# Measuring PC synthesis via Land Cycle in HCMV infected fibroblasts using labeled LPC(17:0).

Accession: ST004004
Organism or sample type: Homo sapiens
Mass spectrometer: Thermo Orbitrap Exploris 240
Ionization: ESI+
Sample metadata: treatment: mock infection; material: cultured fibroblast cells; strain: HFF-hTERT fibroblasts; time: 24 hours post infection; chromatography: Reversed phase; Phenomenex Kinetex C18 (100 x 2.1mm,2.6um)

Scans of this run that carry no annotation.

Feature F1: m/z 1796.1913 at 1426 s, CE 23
# Tall
159.9437 202.0889 223.1354 228.9679 229.4027 242.0452 274.1357 281.4469 315.0516 444.0391 868.3563 1025.7999 1232.2227 1239.0168

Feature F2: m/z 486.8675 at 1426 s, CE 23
# Tall
80.9813 124.8304 202.0891

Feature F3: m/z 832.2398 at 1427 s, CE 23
# Tall
355.0699
# Medium
221.0845 228.9690 239.0946 281.0516 299.0627 415.0379 429.0894
# Short
112.9169 203.8158 258.7635 290.2655 343.2342 359.0294

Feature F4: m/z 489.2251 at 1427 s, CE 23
# Tall
489.2247
# Medium
202.0889 228.9672
# Short
56.8989 256.2881 345.0497 400.9838 418.9953 424.8597

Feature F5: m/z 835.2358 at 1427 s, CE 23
# Tall
107.9670 202.0890 212.1577 215.7596 228.9682 247.1824 355.0717 356.0704 358.0704 407.1666 418.3235 565.4009 684.6722 721.1812

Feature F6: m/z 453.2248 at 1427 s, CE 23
# Tall
453.2240
# Medium
161.2081 229.0591 235.8374

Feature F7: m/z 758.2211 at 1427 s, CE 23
# Tall
299.0614 359.0271 429.0885 503.1075
# Medium
149.0451 221.0848 225.0434 239.0946 281.0515 341.0181 355.0700 415.0357
# Short
228.9620 306.3491

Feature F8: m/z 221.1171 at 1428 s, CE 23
# Tall
221.1172
# Medium
90.9766
# Short
59.0696 61.9696 80.0033 164.1592

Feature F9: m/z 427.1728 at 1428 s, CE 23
# Tall
427.1737
# Medium
62.0616 141.1584 154.9512

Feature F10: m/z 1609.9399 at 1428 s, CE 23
# Tall
157.8395 213.8405 228.9695 266.8031 431.3639 452.0151 1061.3323

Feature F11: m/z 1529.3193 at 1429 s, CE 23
# Tall
215.7055 231.3891 236.5210 354.4228 406.1089 549.6220 825.5038 878.6823 903.9695 1025.1473 1251.1788

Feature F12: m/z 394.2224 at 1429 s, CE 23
# Tall
68.9048 70.0791 78.8765 92.9224 186.0801 228.9645 384.0659

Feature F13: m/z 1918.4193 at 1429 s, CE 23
# Tall
168.5738 297.6883 332.5781 343.8730 395.2099 564.0151

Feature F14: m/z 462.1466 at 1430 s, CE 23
# Tall
228.9564 228.9727
# Medium
115.0459 201.7735 284.7046 287.0434 299.8876 441.0739

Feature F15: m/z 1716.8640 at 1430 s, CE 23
# Tall
228.9657 229.2090 395.8626 585.6390 834.4659 1503.5903

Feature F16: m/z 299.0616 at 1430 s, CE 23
# Tall
202.0779
# Medium
151.1544 152.9557 203.0819 225.1276 290.2995 299.0625

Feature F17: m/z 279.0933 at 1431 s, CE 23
# Tall
279.0934
# Medium
202.0780
# Short
56.9788 197.0728 203.0837 222.7448 228.9653

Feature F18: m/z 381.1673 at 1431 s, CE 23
# Tall
381.1671
# Medium
202.0780
# Short
136.1815 303.2917

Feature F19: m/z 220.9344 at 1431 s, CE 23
# Tall
90.9767 202.0775
# Medium
67.0560 107.8554 126.9808

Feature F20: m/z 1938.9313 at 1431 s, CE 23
# Tall
202.0779
# Medium
165.4455 226.0471 263.2144 372.2319 404.0400 422.5124 425.5185 716.3879 800.7061 1166.0073 1248.0206 1636.2301

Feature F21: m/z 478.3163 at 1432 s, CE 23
# Tall
202.0777
# Medium
54.9673 134.1569 166.1878 228.1383 228.9644 301.7395

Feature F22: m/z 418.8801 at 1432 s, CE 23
# Tall
202.0777
# Medium
154.9116 172.9712 206.8491 228.9688 230.8142 244.0899 253.9373 343.0498 404.9363

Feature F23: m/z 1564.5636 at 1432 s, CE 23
# Tall
202.0780
# Medium
200.4151 203.0823 282.1835 303.7570 324.9414 536.8916 855.2199 946.7395 1450.9047

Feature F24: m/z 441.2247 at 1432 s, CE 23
# Tall
441.2244
# Medium
202.0782
# Short
90.9497 95.9011 203.0823 204.7756 228.9603 228.9721 272.7971 311.6800 313.7249 325.2899

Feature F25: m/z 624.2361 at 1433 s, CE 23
# Tall
202.0775
# Medium
163.0777 222.0528 586.3548

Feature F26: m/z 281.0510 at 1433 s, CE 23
# Tall
202.0779 228.9655
# Medium
62.9862 281.0505

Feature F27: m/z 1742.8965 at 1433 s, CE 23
# Tall
202.0773
# Medium
167.8688 196.6877 283.1185 336.9460 374.7722 383.3620 419.5982 489.7077 624.6536 647.7423 1319.9139 1423.1626 1549.5220

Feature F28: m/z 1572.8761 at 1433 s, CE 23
# Tall
152.7673 196.0135 316.2856 387.2894 697.0148 773.8646 834.1443 1034.2340

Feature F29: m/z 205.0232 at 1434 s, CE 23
# Tall
205.0230
# Medium
45.9829 100.0708

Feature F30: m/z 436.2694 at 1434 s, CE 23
# Tall
68.0002 168.1275 191.7868 199.2037 208.9910 283.0879 407.7564 410.1747

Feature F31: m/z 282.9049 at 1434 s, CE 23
# Tall
55.5897 64.1892 80.6851 83.4189 97.2172 103.7018 117.7334 125.5181 147.5247 187.0325 219.4293 228.9651 277.5794

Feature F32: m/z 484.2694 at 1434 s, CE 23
# Tall
484.2744
# Medium
58.8983 78.3428 98.8195 181.7649 247.4138

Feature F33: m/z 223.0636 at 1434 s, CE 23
# Tall
223.0638
# Medium
51.9030 84.0501 175.0508

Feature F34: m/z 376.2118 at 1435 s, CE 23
# Tall
50.9261 61.0923 108.8909 192.9001 202.0658 228.9641 253.8790 299.9900
# Medium
161.8907 184.2226 201.0687

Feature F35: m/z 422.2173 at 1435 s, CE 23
# Tall
88.9785 108.0371 128.1148 311.8017

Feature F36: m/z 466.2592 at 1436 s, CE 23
# Tall
78.9286 94.8852 220.9771 264.7923

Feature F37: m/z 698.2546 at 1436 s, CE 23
# Tall
95.8659 124.9317 202.0890 225.9322 238.8531 270.1843 295.1041 441.2090

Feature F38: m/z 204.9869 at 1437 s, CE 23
# Tall
204.9865
# Medium
53.0177 84.9599

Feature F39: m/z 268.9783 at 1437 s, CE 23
# Tall
68.0189 96.8883 119.9704 202.0890 228.9607

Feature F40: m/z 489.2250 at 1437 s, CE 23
# Tall
489.2252
# Medium
202.0891
# Short
56.0356 75.6581 79.1591 86.3148 92.8178 94.7997 114.8318 387.5506

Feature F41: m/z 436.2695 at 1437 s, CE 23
# Tall
56.9731 115.1161 136.0393 219.2676 228.9697

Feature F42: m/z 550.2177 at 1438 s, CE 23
# Tall
67.9496 88.0080 116.8955 140.9501 202.0658 202.0890 228.9581 228.9707 289.2366 381.3091 418.0804 442.0769

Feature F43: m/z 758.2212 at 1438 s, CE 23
# Tall
299.0617 355.0701 415.0363 429.0879 503.1082
# Medium
149.0450 221.0847 225.0434 239.0953 281.0510 341.0187 359.0284
# Short
167.0558 228.9620

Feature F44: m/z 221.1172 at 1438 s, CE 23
# Tall
221.1173
# Medium
90.9767
# Short
128.9751 170.9928 202.0890

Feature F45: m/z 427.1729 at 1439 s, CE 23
# Tall
427.1722
# Medium
67.0941 103.0250 103.0299 147.9735 202.0890 228.9640 239.8361 389.7829

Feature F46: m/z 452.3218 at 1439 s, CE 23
# Tall
56.8936 150.0065 182.1414 228.9629 267.7170

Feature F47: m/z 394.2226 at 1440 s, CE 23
# Tall
63.0569 69.0128 80.8799 170.0691 202.0890 214.0188 228.9633 335.3319 341.1313

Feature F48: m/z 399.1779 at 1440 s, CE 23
# Tall
399.1775
# Short
70.9756 91.0794 93.1046 133.9277 177.0785 228.9674 295.8685 343.7329

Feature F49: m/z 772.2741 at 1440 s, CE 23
# Tall
83.0440 193.8566 228.9652 482.9460

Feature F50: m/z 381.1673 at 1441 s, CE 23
# Tall
381.1668
# Short
77.0060 122.0684 274.1794 325.2615 376.8730

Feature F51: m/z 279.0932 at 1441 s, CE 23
# Tall
279.0932
# Short
69.0132 88.8720 150.1349 228.9659 270.8922

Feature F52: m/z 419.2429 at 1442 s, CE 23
# Tall
85.9320 147.0609 228.9683 282.0547 329.8144 408.7456

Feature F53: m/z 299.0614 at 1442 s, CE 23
# Tall
80.0735 115.9832 118.8768 138.1594 193.0414 225.1277 228.9631

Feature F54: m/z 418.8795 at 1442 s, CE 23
# Tall
74.8018 75.4071 84.3515 94.4886 108.4629 188.3478 188.3609 228.9690 233.7005 236.7410

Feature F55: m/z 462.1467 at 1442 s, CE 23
# Tall
67.0197 152.0468 213.1878 216.7498 228.9648 452.9035

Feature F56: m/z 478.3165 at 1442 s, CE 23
# Tall
228.9587 228.9740
# Medium
55.9309 179.8627 205.2276 274.0895 429.7799 454.2346

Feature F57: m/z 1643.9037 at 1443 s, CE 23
# Tall
338.9209 382.4708 390.9840 461.9496 557.1790 599.0858 686.8746 807.3030 937.3079 1542.3730

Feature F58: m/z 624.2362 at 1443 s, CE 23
# Tall
228.9654
# Medium
105.1264 202.0656 223.8453 488.1554

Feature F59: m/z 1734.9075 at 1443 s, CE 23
# Tall
183.4700 187.5115 211.8611 226.1358 228.9647 247.7226 275.0858 351.3658 383.4409 451.8525 521.1632 1418.3091

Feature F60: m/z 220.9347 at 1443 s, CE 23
# Tall
90.9766
# Medium
54.9176 71.1045

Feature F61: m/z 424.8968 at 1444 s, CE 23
# Tall
60.9324 72.0521 109.9551 339.1395 362.3978 376.4223

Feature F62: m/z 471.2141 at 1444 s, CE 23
# Tall
471.2128
# Medium
71.0183 71.7114 75.1516 112.4568 126.9527 131.5209 157.6764 166.2675 175.4724 191.6605

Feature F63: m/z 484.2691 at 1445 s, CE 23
# Tall
228.9603 228.9725 283.2702 337.9405 484.2752
# Medium
58.9932 63.9922

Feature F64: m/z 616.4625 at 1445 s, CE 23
# Tall
192.6769 198.4230 204.6247 248.4866 284.5517 297.3820 311.9209 422.3260

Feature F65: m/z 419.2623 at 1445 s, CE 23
# Tall
102.0604 129.9256 190.9990 261.3005 301.7224

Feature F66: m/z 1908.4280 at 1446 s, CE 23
# Tall
202.0777
# Medium
175.9239 221.6597 251.5560 279.6874 297.6034 359.6850 1394.0685 1639.1705 1856.1064

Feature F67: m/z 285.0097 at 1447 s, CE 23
# Tall
202.0782
# Medium
56.8928 162.9308 203.0816 228.9577 228.9724 275.0637 285.0098

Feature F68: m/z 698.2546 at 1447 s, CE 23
# Tall
202.0775
# Medium
79.0775 192.8349 197.0120 221.0855 228.9692 245.7235 295.1035 369.1248 512.2673

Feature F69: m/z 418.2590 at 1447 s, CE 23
# Tall
202.0775
# Medium
57.0275 92.0067 115.0042 227.2031 228.9642

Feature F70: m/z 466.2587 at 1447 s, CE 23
# Tall
202.0777
# Medium
96.0550 103.0714 188.0556 191.0405 203.0818 334.7917

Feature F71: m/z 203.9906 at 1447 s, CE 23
# Tall
202.0784 203.9905
# Medium
88.9782 118.0881

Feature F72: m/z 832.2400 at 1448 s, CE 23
# Tall
202.0781 299.0624 355.0706
# Medium
107.9668 221.0857 239.0946 281.0523 359.0283 394.4344 415.0371 429.0893
# Short
164.0226

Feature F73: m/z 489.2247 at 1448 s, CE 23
# Tall
489.2248
# Medium
202.0782
# Short
141.0356 205.0566 228.9632 267.0050 418.9971

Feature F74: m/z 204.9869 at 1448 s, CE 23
# Tall
202.0776 204.9870
# Medium
73.8903 88.9783 121.1357 132.9025 149.1878 186.8412

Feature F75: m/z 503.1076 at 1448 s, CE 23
# Tall
228.9631 252.8841 281.0520 299.0622 359.0266 415.0384
# Medium
65.9368 73.0470 114.1452 118.9197 247.0449 395.7495

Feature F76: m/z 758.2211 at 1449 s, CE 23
# Tall
281.0506 299.0614 355.0701 415.0363 429.0884 503.1069
# Medium
149.0452 221.0846 225.0431 239.0959 341.0191 359.0287
# Short
228.9705 295.1032

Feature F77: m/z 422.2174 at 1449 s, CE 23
# Tall
67.9762 88.9781 103.0046 146.8915 228.9685

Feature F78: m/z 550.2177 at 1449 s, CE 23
# Tall
67.0376 105.9902 136.0935 223.9936 228.9642 286.7230 448.2432 493.9564

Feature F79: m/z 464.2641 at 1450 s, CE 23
# Tall
50.0750 167.9662 228.9644 231.2540 290.8618 358.6536 390.6927

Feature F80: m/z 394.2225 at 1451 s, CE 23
# Tall
80.9684 124.9846 139.1443 228.9700 287.8651 317.8991

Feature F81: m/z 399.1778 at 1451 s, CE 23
# Tall
399.1776
# Medium
228.9652
# Short
52.0323 64.8864 69.0131 296.6841

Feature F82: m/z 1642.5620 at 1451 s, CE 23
# Tall
202.0657 228.9623 659.4670
# Medium
172.0272 225.2692

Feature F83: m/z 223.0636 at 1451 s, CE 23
# Tall
223.0633
# Medium
67.0007 73.0388 158.9161 197.1353

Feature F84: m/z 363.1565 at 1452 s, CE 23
# Tall
228.9689 363.1563
# Medium
233.0547

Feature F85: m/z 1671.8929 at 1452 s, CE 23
# Tall
253.1972 328.6209 350.4822 412.6508 796.2179 855.2614 1208.0854 1416.8643 1442.6373

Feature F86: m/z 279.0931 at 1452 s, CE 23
# Tall
279.0930
# Short
51.0159 88.9749 97.9691 202.1618 228.9601

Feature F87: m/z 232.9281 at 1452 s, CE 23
# Tall
77.8982 201.9257 228.9670

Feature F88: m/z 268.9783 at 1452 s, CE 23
# Tall
134.1702 228.9633

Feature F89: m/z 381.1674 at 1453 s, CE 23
# Tall
381.1665
# Short
71.9977 106.0715 150.0822 228.9630 318.0350

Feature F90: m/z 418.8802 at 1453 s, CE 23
# Tall
202.0890 228.9682
# Medium
85.0593 105.8595 128.0945 129.9478 156.0075 195.0421 208.7753 233.2199 309.6930

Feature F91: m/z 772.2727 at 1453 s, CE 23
# Tall
80.9478 88.0511 88.0946 120.9708 214.8582 228.9686 328.7765 405.0156 618.3223 709.7172
